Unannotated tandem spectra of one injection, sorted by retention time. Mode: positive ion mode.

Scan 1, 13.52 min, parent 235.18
| 质荷比 | 相对强度 |
| ---: | ---: |
| 124.94 | 32 |
| 134.95 | 32 |
| 154.95 | 34 |
| 155.92 | 43 |
| 158.94 | 33 |
| 163.94 | 40 |
| 168.92 | 39 |
| 182.93 | 39 |
| 191.94 | 32 |
| 192.05 | 36 |
| 192.44 | 34 |
| 197.92 | 35 |
| 198.94 | 33 |
| 200.93 | 40 |
| 200.95 | 100 |
| 210.93 | 37 |
| 216.96 | 32 |
| 234.95 | 45 |

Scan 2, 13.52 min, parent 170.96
| 质荷比 | 相对强度 |
| ---: | ---: |
| 65.28 | 32 |
| 90.98 | 36 |
| 105.95 | 28 |
| 108.99 | 34 |
| 116.93 | 100 |
| 117.93 | 29 |
| 118.93 | 32 |
| 118.98 | 36 |
| 134.94 | 47 |
| 136.94 | 36 |
| 137.00 | 51 |
| 138.94 | 38 |
| 140.96 | 25 |
| 141.96 | 26 |
| 156.98 | 61 |
| 160.97 | 25 |
| 163.98 | 34 |
| 170.97 | 25 |

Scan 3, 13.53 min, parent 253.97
| 质荷比 | 相对强度 |
| ---: | ---: |
| 55.77 | 43 |
| 141.97 | 57 |
| 165.88 | 50 |
| 168.01 | 50 |
| 168.95 | 43 |
| 173.93 | 50 |
| 179.91 | 45 |
| 180.94 | 54 |
| 190.92 | 44 |
| 194.91 | 100 |
| 195.92 | 90 |
| 201.93 | 57 |
| 212.93 | 79 |
| 216.95 | 42 |
| 220.13 | 47 |
| 221.92 | 46 |
| 230.94 | 43 |
| 248.94 | 44 |

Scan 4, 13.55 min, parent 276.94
| 质荷比 | 相对强度 |
| ---: | ---: |
| 134.94 | 45 |
| 162.94 | 87 |
| 170.96 | 63 |
| 172.44 | 45 |
| 180.95 | 75 |
| 194.91 | 54 |
| 198.93 | 89 |
| 205.55 | 48 |
| 205.92 | 42 |
| 210.86 | 42 |
| 212.95 | 100 |
| 213.92 | 59 |
| 223.93 | 52 |
| 233.93 | 49 |
| 234.95 | 74 |
| 242.44 | 49 |
| 251.45 | 59 |
| 254.96 | 44 |

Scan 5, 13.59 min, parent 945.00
| 质荷比 | 相对强度 |
| ---: | ---: |
| 192.95 | 39 |
| 275.15 | 53 |
| 334.11 | 47 |
| 519.27 | 34 |
| 742.09 | 56 |
| 763.69 | 34 |
| 768.58 | 24 |
| 800.65 | 52 |
| 810.62 | 29 |
| 816.01 | 18 |
| 825.19 | 39 |
| 833.67 | 45 |
| 877.60 | 24 |
| 922.98 | 28 |
| 931.91 | 25 |
| 938.50 | 26 |
| 944.87 | 19 |
| 945.00 | 100 |

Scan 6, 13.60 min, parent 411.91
| 质荷比 | 相对强度 |
| ---: | ---: |
| 188.92 | 30 |
| 240.92 | 44 |
| 274.90 | 56 |
| 297.54 | 31 |
| 301.35 | 30 |
| 304.89 | 34 |
| 307.54 | 34 |
| 312.92 | 31 |
| 316.17 | 38 |
| 316.86 | 53 |
| 318.35 | 33 |
| 334.86 | 33 |
| 348.49 | 35 |
| 350.88 | 40 |
| 352.87 | 85 |
| 366.91 | 33 |
| 368.89 | 36 |
| 370.88 | 100 |

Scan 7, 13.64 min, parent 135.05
| 质荷比 | 相对强度 |
| ---: | ---: |
| 59.10 | 17 |
| 90.65 | 25 |
| 91.05 | 35 |
| 93.06 | 40 |
| 94.07 | 30 |
| 97.96 | 28 |
| 106.06 | 38 |
| 116.93 | 34 |
| 118.06 | 38 |
| 118.93 | 33 |
| 120.08 | 61 |
| 120.94 | 29 |
| 121.09 | 74 |
| 122.09 | 32 |
| 134.94 | 100 |
| 135.11 | 26 |

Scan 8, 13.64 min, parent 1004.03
| 质荷比 | 相对强度 |
| ---: | ---: |
| 72.04 | 12 |
| 215.06 | 17 |
| 215.09 | 22 |
| 217.14 | 19 |
| 240.10 | 23 |
| 502.54 | 9 |
| 811.66 | 17 |
| 835.67 | 20 |
| 867.55 | 8 |
| 871.13 | 18 |
| 890.11 | 27 |
| 906.52 | 9 |
| 922.63 | 13 |
| 943.99 | 100 |
| 944.99 | 33 |
| 945.37 | 12 |
| 946.02 | 20 |
| 949.82 | 17 |

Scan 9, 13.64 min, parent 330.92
| 质荷比 | 相对强度 |
| ---: | ---: |
| 118.00 | 63 |
| 190.87 | 52 |
| 215.89 | 57 |
| 219.43 | 47 |
| 239.87 | 39 |
| 243.90 | 39 |
| 249.39 | 41 |
| 249.91 | 42 |
| 250.94 | 48 |
| 255.88 | 43 |
| 260.92 | 40 |
| 262.43 | 40 |
| 269.92 | 44 |
| 272.89 | 59 |
| 279.88 | 44 |
| 290.90 | 100 |
| 291.89 | 45 |
| 299.90 | 40 |

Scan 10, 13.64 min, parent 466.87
| 质荷比 | 相对强度 |
| ---: | ---: |
| 276.37 | 53 |
| 290.90 | 70 |
| 299.91 | 53 |
| 320.89 | 52 |
| 336.92 | 53 |
| 350.18 | 65 |
| 356.39 | 50 |
| 362.37 | 51 |
| 363.84 | 54 |
| 368.84 | 50 |
| 370.88 | 100 |
| 372.81 | 51 |
| 372.85 | 53 |
| 393.89 | 57 |
| 404.42 | 60 |
| 426.87 | 54 |
| 435.84 | 54 |
| 458.85 | 55 |

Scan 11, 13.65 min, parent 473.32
| 质荷比 | 相对强度 |
| ---: | ---: |
| 276.93 | 18 |
| 281.43 | 18 |
| 343.92 | 24 |
| 352.83 | 20 |
| 364.35 | 27 |
| 366.87 | 18 |
| 370.85 | 22 |
| 373.86 | 22 |
| 397.87 | 19 |
| 408.87 | 19 |
| 412.88 | 22 |
| 413.27 | 20 |
| 413.86 | 19 |
| 414.27 | 18 |
| 415.27 | 18 |
| 418.35 | 26 |
| 425.83 | 20 |
| 473.32 | 100 |

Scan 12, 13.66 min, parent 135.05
| 质荷比 | 相对强度 |
| ---: | ---: |
| 57.42 | 15 |
| 97.96 | 69 |
| 105.95 | 50 |
| 106.07 | 57 |
| 106.96 | 63 |
| 116.94 | 52 |
| 118.06 | 55 |
| 120.08 | 100 |
| 120.94 | 49 |
| 121.09 | 62 |
| 124.98 | 56 |
| 127.55 | 24 |
| 129.02 | 26 |
| 135.10 | 35 |

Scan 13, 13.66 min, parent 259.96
| 质荷比 | 相对强度 |
| ---: | ---: |
| 101.95 | 13 |
| 112.99 | 21 |
| 150.92 | 16 |
| 173.93 | 13 |
| 198.93 | 27 |
| 200.93 | 68 |
| 201.92 | 15 |
| 213.45 | 13 |
| 218.94 | 17 |
| 229.93 | 13 |
| 230.93 | 14 |
| 232.85 | 15 |
| 234.94 | 22 |
| 235.95 | 14 |
| 236.95 | 100 |
| 237.95 | 17 |
| 245.96 | 14 |
| 254.96 | 39 |

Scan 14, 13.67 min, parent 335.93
| 质荷比 | 相对强度 |
| ---: | ---: |
| 129.06 | 41 |
| 220.89 | 39 |
| 225.87 | 48 |
| 232.95 | 39 |
| 243.86 | 40 |
| 255.38 | 45 |
| 258.88 | 39 |
| 258.89 | 44 |
| 264.41 | 39 |
| 274.89 | 61 |
| 276.91 | 47 |
| 278.91 | 61 |
| 292.90 | 41 |
| 294.90 | 100 |
| 296.92 | 69 |
| 300.90 | 41 |
| 303.37 | 43 |
| 312.91 | 85 |

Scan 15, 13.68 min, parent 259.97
| 质荷比 | 相对强度 |
| ---: | ---: |
| 101.95 | 18 |
| 122.97 | 12 |
| 198.91 | 51 |
| 200.93 | 36 |
| 200.96 | 12 |
| 202.92 | 11 |
| 212.92 | 11 |
| 213.46 | 15 |
| 215.95 | 13 |
| 216.94 | 27 |
| 218.94 | 51 |
| 233.91 | 11 |
| 234.94 | 23 |
| 236.95 | 100 |
| 237.95 | 11 |
| 238.95 | 11 |
| 238.96 | 15 |
| 254.96 | 19 |

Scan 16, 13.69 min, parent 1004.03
| 质荷比 | 相对强度 |
| ---: | ---: |
| 186.09 | 24 |
| 358.18 | 24 |
| 366.12 | 19 |
| 515.32 | 18 |
| 699.67 | 23 |
| 750.71 | 16 |
| 799.25 | 22 |
| 799.29 | 15 |
| 804.59 | 20 |
| 812.24 | 28 |
| 842.59 | 19 |
| 874.75 | 22 |
| 890.05 | 17 |
| 894.55 | 20 |
| 904.59 | 21 |
| 907.03 | 18 |
| 943.99 | 100 |
| 945.03 | 40 |

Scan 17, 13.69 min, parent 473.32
| 质荷比 | 相对强度 |
| ---: | ---: |
| 200.06 | 55 |
| 233.06 | 31 |
| 243.00 | 31 |
| 267.11 | 38 |
| 312.91 | 30 |
| 320.84 | 43 |
| 338.83 | 44 |
| 345.90 | 38 |
| 349.95 | 34 |
| 364.88 | 38 |
| 388.86 | 32 |
| 389.34 | 31 |
| 389.53 | 41 |
| 390.86 | 38 |
| 412.42 | 37 |
| 422.82 | 32 |
| 473.27 | 30 |
| 473.32 | 100 |

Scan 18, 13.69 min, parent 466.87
| 质荷比 | 相对强度 |
| ---: | ---: |
| 129.04 | 64 |
| 162.92 | 54 |
| 244.91 | 58 |
| 300.34 | 57 |
| 355.86 | 60 |
| 358.91 | 64 |
| 367.84 | 53 |
| 369.37 | 56 |
| 370.89 | 100 |
| 372.88 | 51 |
| 375.85 | 61 |
| 388.28 | 60 |
| 389.06 | 55 |
| 389.82 | 52 |
| 393.81 | 52 |
| 401.90 | 52 |
| 416.86 | 53 |
| 418.19 | 54 |

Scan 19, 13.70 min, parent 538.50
| 质荷比 | 相对强度 |
| ---: | ---: |
| 339.48 | 44 |
| 386.48 | 45 |
| 386.55 | 36 |
| 395.50 | 52 |
| 397.26 | 38 |
| 398.83 | 35 |
| 401.35 | 35 |
| 436.85 | 37 |
| 438.87 | 49 |
| 442.50 | 85 |
| 451.50 | 49 |
| 453.81 | 34 |
| 473.81 | 35 |
| 489.48 | 38 |
| 497.49 | 39 |
| 498.50 | 100 |
| 507.50 | 66 |
| 509.99 | 36 |

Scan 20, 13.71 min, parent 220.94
| 质荷比 | 相对强度 |
| ---: | ---: |
| 116.94 | 63 |
| 134.94 | 100 |
| 140.96 | 76 |
| 158.97 | 71 |
| 162.94 | 39 |
| 170.96 | 47 |
| 174.99 | 33 |
| 175.96 | 32 |
| 176.98 | 100 |
| 178.96 | 32 |
| 180.95 | 39 |
| 182.47 | 33 |
| 187.63 | 35 |
| 188.98 | 49 |
| 194.91 | 38 |
| 200.00 | 49 |
| 200.93 | 35 |
| 213.95 | 37 |

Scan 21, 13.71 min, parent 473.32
| 质荷比 | 相对强度 |
| ---: | ---: |
| 197.00 | 24 |
| 202.06 | 37 |
| 215.02 | 17 |
| 292.85 | 20 |
| 334.90 | 17 |
| 340.89 | 25 |
| 348.81 | 18 |
| 351.82 | 18 |
| 358.89 | 19 |
| 359.90 | 20 |
| 388.89 | 19 |
| 394.84 | 21 |
| 395.84 | 19 |
| 403.54 | 23 |
| 410.31 | 24 |
| 416.83 | 20 |
| 419.99 | 22 |
| 473.32 | 100 |

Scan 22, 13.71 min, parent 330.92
| 质荷比 | 相对强度 |
| ---: | ---: |
| 212.87 | 54 |
| 221.93 | 53 |
| 230.93 | 52 |
| 237.87 | 64 |
| 243.88 | 56 |
| 244.93 | 58 |
| 251.88 | 53 |
| 269.94 | 58 |
| 270.92 | 67 |
| 272.89 | 65 |
| 282.39 | 58 |
| 290.80 | 69 |
| 290.90 | 83 |
| 291.39 | 52 |
| 291.47 | 66 |
| 299.90 | 100 |
| 300.90 | 58 |
| 303.42 | 58 |

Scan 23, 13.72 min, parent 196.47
| 质荷比 | 相对强度 |
| ---: | ---: |
| 109.96 | 24 |
| 110.10 | 17 |
| 125.94 | 16 |
| 125.96 | 16 |
| 125.99 | 17 |
| 135.06 | 18 |
| 138.95 | 30 |
| 139.07 | 24 |
| 155.46 | 18 |
| 156.96 | 64 |
| 162.93 | 16 |
| 169.53 | 17 |
| 170.96 | 16 |
| 174.97 | 100 |
| 175.98 | 16 |
| 181.95 | 17 |
| 192.99 | 16 |
| 194.90 | 17 |

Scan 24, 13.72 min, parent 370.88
| 质荷比 | 相对强度 |
| ---: | ---: |
| 256.88 | 62 |
| 258.87 | 53 |
| 261.19 | 67 |
| 269.92 | 60 |
| 272.89 | 98 |
| 275.36 | 55 |
| 291.40 | 56 |
| 296.90 | 60 |
| 297.89 | 51 |
| 306.87 | 79 |
| 309.88 | 56 |
| 310.92 | 100 |
| 317.26 | 59 |
| 318.88 | 51 |
| 327.89 | 63 |
| 329.90 | 70 |
| 333.35 | 57 |
| 340.87 | 52 |

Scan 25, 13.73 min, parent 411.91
| 质荷比 | 相对强度 |
| ---: | ---: |
| 294.90 | 54 |
| 308.88 | 43 |
| 308.93 | 38 |
| 310.91 | 57 |
| 311.91 | 37 |
| 314.35 | 38 |
| 314.85 | 50 |
| 316.85 | 44 |
| 330.84 | 40 |
| 332.89 | 38 |
| 334.86 | 42 |
| 350.88 | 71 |
| 352.87 | 47 |
| 354.90 | 38 |
| 358.86 | 38 |
| 368.89 | 50 |
| 370.88 | 100 |
| 388.90 | 39 |

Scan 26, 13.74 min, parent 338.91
| 质荷比 | 相对强度 |
| ---: | ---: |
| 150.55 | 30 |
| 189.89 | 38 |
| 220.91 | 42 |
| 224.91 | 44 |
| 242.91 | 31 |
| 251.85 | 31 |
| 259.89 | 33 |
| 263.87 | 32 |
| 275.92 | 33 |
| 276.41 | 32 |
| 281.92 | 34 |
| 290.91 | 78 |
| 294.90 | 33 |
| 296.92 | 100 |
| 314.91 | 42 |
| 316.90 | 33 |
| 319.42 | 34 |
| 320.90 | 35 |

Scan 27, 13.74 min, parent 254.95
| 质荷比 | 相对强度 |
| ---: | ---: |
| 107.99 | 44 |
| 131.05 | 41 |
| 155.92 | 48 |
| 158.93 | 72 |
| 177.90 | 43 |
| 184.02 | 42 |
| 184.92 | 58 |
| 185.92 | 43 |
| 194.91 | 59 |
| 198.92 | 61 |
| 216.95 | 70 |
| 222.43 | 43 |
| 234.94 | 77 |
| 236.94 | 42 |
| 238.93 | 41 |
| 238.95 | 43 |
| 239.94 | 50 |
| 252.95 | 100 |

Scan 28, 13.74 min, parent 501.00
| 质荷比 | 相对强度 |
| ---: | ---: |
| 352.88 | 38 |
| 370.89 | 39 |
| 371.87 | 48 |
| 388.90 | 100 |
| 396.87 | 39 |
| 409.83 | 40 |
| 411.84 | 50 |
| 428.35 | 43 |
| 433.84 | 42 |
| 436.35 | 56 |
| 438.09 | 51 |
| 438.81 | 42 |
| 456.32 | 44 |
| 460.82 | 41 |
| 460.86 | 40 |
| 460.96 | 41 |
| 464.82 | 40 |
| 474.79 | 41 |

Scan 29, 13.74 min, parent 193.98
| 质荷比 | 相对强度 |
| ---: | ---: |
| 94.98 | 46 |
| 100.95 | 33 |
| 101.00 | 42 |
| 116.93 | 77 |
| 116.99 | 40 |
| 118.93 | 35 |
| 133.90 | 38 |
| 134.95 | 100 |
| 138.92 | 35 |
| 145.04 | 30 |
| 146.95 | 48 |
| 150.95 | 32 |
| 154.95 | 35 |
| 160.94 | 39 |
| 168.93 | 35 |
| 183.95 | 47 |
| 184.45 | 44 |
| 193.94 | 33 |

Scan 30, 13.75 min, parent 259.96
| 质荷比 | 相对强度 |
| ---: | ---: |
| 116.93 | 17 |
| 170.91 | 17 |
| 180.65 | 20 |
| 181.99 | 16 |
| 191.94 | 17 |
| 194.91 | 23 |
| 196.91 | 18 |
| 198.92 | 51 |
| 198.98 | 17 |
| 200.93 | 100 |
| 201.44 | 18 |
| 201.93 | 30 |
| 218.94 | 80 |
| 220.94 | 17 |
| 223.95 | 16 |
| 234.95 | 51 |
| 236.95 | 95 |
| 254.96 | 59 |

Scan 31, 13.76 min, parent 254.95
| 质荷比 | 相对强度 |
| ---: | ---: |
| 134.95 | 53 |
| 138.96 | 53 |
| 147.52 | 53 |
| 158.92 | 68 |
| 165.93 | 63 |
| 174.94 | 54 |
| 194.95 | 60 |
| 198.92 | 72 |
| 200.95 | 55 |
| 204.42 | 55 |
| 205.92 | 51 |
| 216.93 | 54 |
| 230.93 | 59 |
| 231.02 | 51 |
| 232.93 | 62 |
| 234.95 | 69 |
| 249.44 | 55 |
| 252.95 | 100 |

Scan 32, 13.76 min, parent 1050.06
| 质荷比 | 相对强度 |
| ---: | ---: |
| 129.05 | 100 |
| 130.97 | 29 |
| 204.09 | 48 |
| 427.07 | 55 |
| 430.55 | 29 |
| 441.17 | 5 |
| 690.69 | 26 |
| 732.26 | 35 |
| 828.12 | 56 |
| 860.58 | 47 |
| 865.63 | 25 |
| 868.67 | 34 |
| 891.93 | 5 |
| 936.66 | 17 |
| 944.01 | 30 |
| 1003.93 | 32 |
| 1006.02 | 41 |
| 1006.97 | 30 |

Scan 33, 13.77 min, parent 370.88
| 质荷比 | 相对强度 |
| ---: | ---: |
| 131.98 | 46 |
| 232.93 | 43 |
| 240.84 | 41 |
| 249.90 | 38 |
| 266.91 | 43 |
| 270.17 | 43 |
| 272.19 | 40 |
| 273.85 | 54 |
| 282.35 | 50 |
| 282.42 | 47 |
| 292.90 | 52 |
| 301.85 | 41 |
| 302.41 | 43 |
| 311.88 | 71 |
| 324.40 | 39 |
| 333.83 | 41 |
| 354.88 | 100 |
| 368.88 | 39 |

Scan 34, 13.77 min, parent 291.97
| 质荷比 | 相对强度 |
| ---: | ---: |
| 118.00 | 53 |
| 155.08 | 55 |
| 156.90 | 99 |
| 156.98 | 57 |
| 180.89 | 54 |
| 185.92 | 65 |
| 193.43 | 54 |
| 200.94 | 57 |
| 210.92 | 100 |
| 215.88 | 55 |
| 224.88 | 56 |
| 225.90 | 57 |
| 231.94 | 77 |
| 233.92 | 56 |
| 242.93 | 56 |
| 260.92 | 97 |
| 263.43 | 71 |
| 284.82 | 55 |

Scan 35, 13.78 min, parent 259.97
| 质荷比 | 相对强度 |
| ---: | ---: |
| 116.95 | 21 |
| 138.99 | 21 |
| 174.90 | 21 |
| 175.97 | 21 |
| 185.90 | 20 |
| 194.91 | 43 |
| 198.92 | 35 |
| 199.93 | 20 |
| 200.93 | 68 |
| 202.93 | 34 |
| 216.93 | 35 |
| 218.94 | 100 |
| 234.94 | 30 |
| 236.95 | 70 |
| 237.95 | 55 |
| 247.92 | 21 |
| 252.95 | 31 |
| 257.96 | 21 |

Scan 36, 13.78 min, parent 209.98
| 质荷比 | 相对强度 |
| ---: | ---: |
| 106.96 | 44 |
| 120.95 | 42 |
| 122.95 | 59 |
| 125.99 | 39 |
| 134.48 | 39 |
| 136.95 | 48 |
| 138.13 | 46 |
| 138.96 | 100 |
| 140.96 | 65 |
| 142.98 | 97 |
| 152.95 | 46 |
| 156.93 | 41 |
| 157.98 | 45 |
| 159.98 | 41 |
| 160.91 | 48 |
| 161.96 | 43 |
| 168.97 | 41 |
| 181.92 | 48 |

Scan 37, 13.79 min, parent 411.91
| 质荷比 | 相对强度 |
| ---: | ---: |
| 191.18 | 37 |
| 199.96 | 36 |
| 208.95 | 38 |
| 289.13 | 45 |
| 292.91 | 55 |
| 305.86 | 37 |
| 314.86 | 48 |
| 316.86 | 77 |
| 324.15 | 35 |
| 326.49 | 33 |
| 334.86 | 68 |
| 350.88 | 46 |
| 352.87 | 39 |
| 359.87 | 41 |
| 363.53 | 53 |
| 370.89 | 100 |
| 387.85 | 37 |
| 388.89 | 49 |

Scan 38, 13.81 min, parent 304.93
| 质荷比 | 相对强度 |
| ---: | ---: |
| 185.42 | 29 |
| 201.91 | 33 |
| 207.91 | 32 |
| 226.92 | 61 |
| 227.89 | 60 |
| 229.86 | 31 |
| 230.94 | 30 |
| 231.44 | 30 |
| 237.88 | 45 |
| 251.90 | 32 |
| 251.92 | 32 |
| 253.92 | 30 |
| 260.92 | 33 |
| 263.43 | 32 |
| 263.91 | 100 |
| 265.58 | 31 |
| 274.41 | 32 |
| 297.91 | 38 |

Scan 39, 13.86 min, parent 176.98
| 质荷比 | 相对强度 |
| ---: | ---: |
| 97.96 | 33 |
| 106.07 | 46 |
| 116.93 | 92 |
| 119.94 | 36 |
| 120.94 | 37 |
| 122.95 | 39 |
| 134.94 | 94 |
| 136.94 | 37 |
| 138.95 | 40 |
| 140.96 | 37 |
| 148.98 | 40 |
| 156.97 | 100 |
| 157.96 | 34 |
| 158.97 | 47 |
| 170.93 | 40 |
| 170.96 | 41 |
| 174.97 | 41 |
| 176.98 | 43 |

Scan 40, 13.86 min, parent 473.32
| 质荷比 | 相对强度 |
| ---: | ---: |
| 150.13 | 24 |
| 200.06 | 22 |
| 236.91 | 22 |
| 268.12 | 21 |
| 294.90 | 26 |
| 323.50 | 25 |
| 330.49 | 23 |
| 333.49 | 21 |
| 347.40 | 25 |
| 351.39 | 28 |
| 363.83 | 22 |
| 384.87 | 24 |
| 392.84 | 27 |
| 406.26 | 24 |
| 413.88 | 26 |
| 417.84 | 26 |
| 421.18 | 21 |
| 473.32 | 100 |

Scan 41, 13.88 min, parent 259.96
| 质荷比 | 相对强度 |
| ---: | ---: |
| 152.95 | 17 |
| 160.99 | 17 |
| 163.04 | 16 |
| 176.98 | 17 |
| 179.90 | 17 |
| 192.45 | 16 |
| 198.92 | 29 |
| 200.93 | 40 |
| 212.92 | 21 |
| 216.93 | 29 |
| 218.94 | 70 |
| 220.94 | 18 |
| 234.94 | 20 |
| 236.66 | 18 |
| 236.95 | 100 |
| 238.95 | 25 |
| 240.43 | 16 |
| 252.95 | 28 |

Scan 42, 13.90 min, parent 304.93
| 质荷比 | 相对强度 |
| ---: | ---: |
| 133.98 | 29 |
| 186.91 | 28 |
| 226.92 | 34 |
| 227.88 | 44 |
| 231.94 | 26 |
| 236.91 | 26 |
| 237.88 | 36 |
| 243.04 | 28 |
| 245.89 | 53 |
| 250.92 | 27 |
| 260.92 | 29 |
| 263.90 | 100 |
| 264.90 | 38 |
| 265.91 | 26 |
| 269.92 | 54 |
| 271.80 | 26 |
| 282.90 | 27 |
| 289.93 | 35 |

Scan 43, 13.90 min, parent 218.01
| 质荷比 | 相对强度 |
| ---: | ---: |
| 101.95 | 46 |
| 116.93 | 30 |
| 129.98 | 56 |
| 134.94 | 66 |
| 151.97 | 31 |
| 156.61 | 31 |
| 156.96 | 46 |
| 162.98 | 32 |
| 176.97 | 42 |
| 177.95 | 32 |
| 179.98 | 32 |
| 183.04 | 32 |
| 183.47 | 34 |
| 192.96 | 32 |
| 200.00 | 100 |
| 201.01 | 31 |
| 208.43 | 34 |
| 213.91 | 32 |

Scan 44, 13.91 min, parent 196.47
| 质荷比 | 相对强度 |
| ---: | ---: |
| 94.95 | 13 |
| 106.99 | 14 |
| 113.95 | 14 |
| 116.93 | 15 |
| 124.99 | 17 |
| 138.95 | 26 |
| 139.95 | 16 |
| 152.46 | 15 |
| 156.96 | 100 |
| 158.94 | 16 |
| 161.96 | 14 |
| 171.97 | 15 |
| 173.00 | 14 |
| 174.93 | 15 |
| 174.97 | 78 |
| 177.10 | 14 |
| 181.46 | 14 |
| 194.90 | 16 |

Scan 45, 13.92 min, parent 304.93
| 质荷比 | 相对强度 |
| ---: | ---: |
| 115.96 | 44 |
| 181.91 | 34 |
| 207.89 | 40 |
| 227.89 | 41 |
| 228.88 | 36 |
| 236.41 | 34 |
| 236.95 | 35 |
| 237.88 | 40 |
| 244.91 | 39 |
| 245.90 | 65 |
| 248.94 | 34 |
| 251.41 | 36 |
| 260.92 | 66 |
| 261.41 | 33 |
| 263.90 | 100 |
| 270.42 | 34 |
| 272.43 | 35 |
| 274.94 | 33 |

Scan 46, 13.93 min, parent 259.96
| 质荷比 | 相对强度 |
| ---: | ---: |
| 101.95 | 24 |
| 164.93 | 18 |
| 177.41 | 16 |
| 191.42 | 16 |
| 198.92 | 21 |
| 199.93 | 16 |
| 200.00 | 25 |
| 200.93 | 75 |
| 212.93 | 16 |
| 216.93 | 27 |
| 217.43 | 18 |
| 218.94 | 59 |
| 224.01 | 16 |
| 234.94 | 17 |
| 236.95 | 100 |
| 237.95 | 20 |
| 239.93 | 17 |
| 254.96 | 35 |

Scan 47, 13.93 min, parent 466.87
| 质荷比 | 相对强度 |
| ---: | ---: |
| 136.98 | 57 |
| 270.91 | 50 |
| 292.92 | 47 |
| 310.91 | 62 |
| 332.87 | 89 |
| 334.87 | 68 |
| 335.82 | 48 |
| 339.38 | 53 |
| 350.89 | 50 |
| 355.88 | 46 |
| 357.54 | 46 |
| 366.83 | 44 |
| 370.89 | 100 |
| 379.83 | 68 |
| 381.80 | 49 |
| 415.87 | 45 |
| 428.84 | 46 |
| 445.80 | 45 |

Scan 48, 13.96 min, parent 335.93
| 质荷比 | 相对强度 |
| ---: | ---: |
| 114.92 | 45 |
| 119.96 | 60 |
| 182.88 | 44 |
| 185.04 | 47 |
| 205.89 | 48 |
| 258.88 | 100 |
| 264.97 | 43 |
| 276.89 | 91 |
| 278.91 | 51 |
| 284.86 | 43 |
| 294.90 | 77 |
| 296.91 | 68 |
| 299.91 | 81 |
| 300.89 | 50 |
| 302.41 | 58 |
| 303.91 | 74 |
| 305.38 | 51 |
| 312.92 | 81 |

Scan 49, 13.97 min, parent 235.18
| 质荷比 | 相对强度 |
| ---: | ---: |
| 125.94 | 67 |
| 128.92 | 58 |
| 161.96 | 57 |
| 164.43 | 67 |
| 168.93 | 83 |
| 173.93 | 100 |
| 178.90 | 56 |
| 178.92 | 56 |
| 180.95 | 58 |
| 182.91 | 60 |
| 182.94 | 63 |
| 188.42 | 57 |
| 191.94 | 71 |
| 192.94 | 57 |
| 193.93 | 59 |
| 200.92 | 81 |
| 200.95 | 72 |
| 216.94 | 96 |

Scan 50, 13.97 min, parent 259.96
| 质荷比 | 相对强度 |
| ---: | ---: |
| 132.48 | 31 |
| 142.99 | 26 |
| 158.23 | 32 |
| 187.93 | 25 |
| 199.42 | 32 |
| 200.93 | 75 |
| 202.93 | 38 |
| 216.93 | 32 |
| 218.94 | 56 |
| 219.94 | 28 |
| 220.94 | 31 |
| 234.95 | 65 |
| 236.95 | 100 |
| 237.95 | 35 |
| 238.96 | 31 |
| 247.41 | 30 |
| 254.96 | 37 |
| 254.98 | 38 |

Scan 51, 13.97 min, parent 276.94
| 质荷比 | 相对强度 |
| ---: | ---: |
| 128.95 | 45 |
| 134.94 | 81 |
| 162.94 | 47 |
| 164.95 | 45 |
| 169.93 | 44 |
| 177.91 | 100 |
| 183.91 | 68 |
| 194.91 | 54 |
| 199.43 | 55 |
| 200.95 | 45 |
| 201.92 | 96 |
| 213.92 | 70 |
| 216.94 | 87 |
| 219.92 | 54 |
| 228.91 | 45 |
| 230.93 | 52 |
| 234.95 | 68 |
| 254.95 | 57 |

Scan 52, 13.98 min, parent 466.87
| 质荷比 | 相对强度 |
| ---: | ---: |
| 121.10 | 51 |
| 310.91 | 66 |
| 312.39 | 52 |
| 315.36 | 51 |
| 316.86 | 52 |
| 319.91 | 56 |
| 329.89 | 52 |
| 332.88 | 61 |
| 334.86 | 100 |
| 345.82 | 52 |
| 349.99 | 56 |
| 352.87 | 60 |
| 357.86 | 66 |
| 363.86 | 56 |
| 379.83 | 64 |
| 388.84 | 53 |
| 408.82 | 54 |
| 418.86 | 52 |

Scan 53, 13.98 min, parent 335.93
| 质荷比 | 相对强度 |
| ---: | ---: |
| 158.93 | 42 |
| 228.41 | 54 |
| 247.90 | 41 |
| 256.88 | 57 |
| 257.89 | 43 |
| 258.88 | 91 |
| 260.90 | 85 |
| 275.90 | 41 |
| 276.89 | 59 |
| 278.90 | 100 |
| 288.90 | 82 |
| 290.91 | 43 |
| 294.92 | 71 |
| 296.91 | 88 |
| 300.92 | 53 |
| 312.91 | 69 |
| 312.93 | 62 |
| 330.92 | 44 |

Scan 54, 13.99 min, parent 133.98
| 质荷比 | 相对强度 |
| ---: | ---: |
| 88.96 | 40 |
| 97.96 | 98 |
| 97.99 | 64 |
| 107.08 | 39 |
| 108.97 | 44 |
| 110.98 | 47 |
| 115.97 | 37 |
| 116.93 | 84 |
| 117.93 | 44 |
| 120.08 | 35 |
| 121.09 | 81 |
| 124.98 | 100 |
| 125.47 | 39 |
| 127.00 | 23 |
| 133.98 | 47 |
| 134.01 | 38 |
| 134.10 | 26 |

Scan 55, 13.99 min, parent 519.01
| 质荷比 | 相对强度 |
| ---: | ---: |
| 339.49 | 51 |
| 377.47 | 50 |
| 386.49 | 100 |
| 391.04 | 49 |
| 395.48 | 55 |
| 399.86 | 55 |
| 400.82 | 49 |
| 404.34 | 56 |
| 418.07 | 55 |
| 424.28 | 51 |
| 433.86 | 65 |
| 433.99 | 63 |
| 435.52 | 60 |
| 442.98 | 53 |
| 464.37 | 56 |
| 480.53 | 55 |
| 491.26 | 52 |
| 507.58 | 55 |

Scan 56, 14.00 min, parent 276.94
| 质荷比 | 相对强度 |
| ---: | ---: |
| 123.08 | 33 |
| 134.94 | 49 |
| 160.98 | 33 |
| 165.90 | 48 |
| 183.91 | 43 |
| 184.92 | 35 |
| 185.93 | 52 |
| 199.43 | 34 |
| 200.92 | 49 |
| 201.93 | 58 |
| 204.92 | 32 |
| 221.93 | 38 |
| 233.90 | 34 |
| 234.95 | 100 |
| 236.94 | 68 |
| 254.97 | 33 |
| 261.94 | 33 |
| 269.92 | 65 |

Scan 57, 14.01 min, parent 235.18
| 质荷比 | 相对强度 |
| ---: | ---: |
| 139.12 | 42 |
| 157.08 | 42 |
| 162.96 | 43 |
| 168.92 | 56 |
| 179.92 | 42 |
| 180.93 | 46 |
| 183.91 | 66 |
| 183.95 | 54 |
| 186.94 | 81 |
| 191.94 | 100 |
| 193.95 | 44 |
| 200.95 | 83 |
| 201.93 | 45 |
| 204.92 | 43 |
| 208.94 | 49 |
| 212.93 | 62 |
| 216.93 | 63 |
| 220.94 | 43 |

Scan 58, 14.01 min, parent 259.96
| 质荷比 | 相对强度 |
| ---: | ---: |
| 97.96 | 17 |
| 125.95 | 17 |
| 134.94 | 26 |
| 155.93 | 22 |
| 178.91 | 17 |
| 181.99 | 17 |
| 190.50 | 17 |
| 194.92 | 22 |
| 198.93 | 20 |
| 200.93 | 62 |
| 207.39 | 20 |
| 214.44 | 22 |
| 218.93 | 86 |
| 231.43 | 20 |
| 234.95 | 44 |
| 236.95 | 100 |
| 252.95 | 40 |
| 254.96 | 22 |

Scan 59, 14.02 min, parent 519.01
| 质荷比 | 相对强度 |
| ---: | ---: |
| 237.52 | 59 |
| 318.11 | 60 |
| 355.89 | 51 |
| 368.98 | 72 |
| 392.17 | 60 |
| 392.86 | 66 |
| 395.48 | 65 |
| 404.48 | 60 |
| 404.52 | 65 |
| 414.87 | 61 |
| 416.83 | 53 |
| 451.50 | 67 |
| 461.32 | 55 |
| 466.81 | 52 |
| 478.32 | 55 |
| 480.98 | 100 |
| 499.00 | 52 |
| 507.50 | 73 |

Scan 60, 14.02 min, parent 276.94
| 质荷比 | 相对强度 |
| ---: | ---: |
| 116.93 | 99 |
| 134.94 | 92 |
| 159.97 | 58 |
| 165.90 | 96 |
| 165.97 | 59 |
| 180.95 | 87 |
| 183.91 | 88 |
| 194.76 | 64 |
| 194.91 | 97 |
| 200.95 | 100 |
| 201.93 | 85 |
| 207.41 | 62 |
| 216.89 | 58 |
| 216.94 | 65 |
| 234.95 | 63 |
| 235.43 | 60 |
| 251.92 | 92 |
| 266.69 | 64 |

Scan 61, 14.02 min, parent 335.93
| 质荷比 | 相对强度 |
| ---: | ---: |
| 134.94 | 52 |
| 150.94 | 56 |
| 198.91 | 70 |
| 202.95 | 52 |
| 258.89 | 100 |
| 264.93 | 52 |
| 276.89 | 92 |
| 276.92 | 56 |
| 285.91 | 52 |
| 287.34 | 56 |
| 291.91 | 52 |
| 294.90 | 58 |
| 295.90 | 52 |
| 296.86 | 56 |
| 296.92 | 63 |
| 302.23 | 53 |
| 314.92 | 83 |
| 320.93 | 67 |

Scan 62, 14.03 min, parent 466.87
| 质荷比 | 相对强度 |
| ---: | ---: |
| 281.89 | 35 |
| 307.82 | 39 |
| 310.84 | 43 |
| 311.89 | 35 |
| 322.34 | 37 |
| 334.86 | 55 |
| 352.88 | 100 |
| 353.87 | 40 |
| 354.87 | 43 |
| 355.19 | 38 |
| 359.89 | 33 |
| 360.82 | 44 |
| 368.89 | 42 |
| 370.88 | 45 |
| 379.82 | 46 |
| 381.30 | 37 |
| 386.37 | 39 |
| 424.81 | 35 |

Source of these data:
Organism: Homo sapiens
Instrument: maXis
Preparation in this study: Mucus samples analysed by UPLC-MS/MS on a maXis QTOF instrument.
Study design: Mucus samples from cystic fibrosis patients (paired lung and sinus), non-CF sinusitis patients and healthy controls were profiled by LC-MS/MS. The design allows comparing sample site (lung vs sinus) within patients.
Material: sinus mucus
Study: CF sinusitis samples
Keywords: cystic fibrosis, sinusitis, sputum
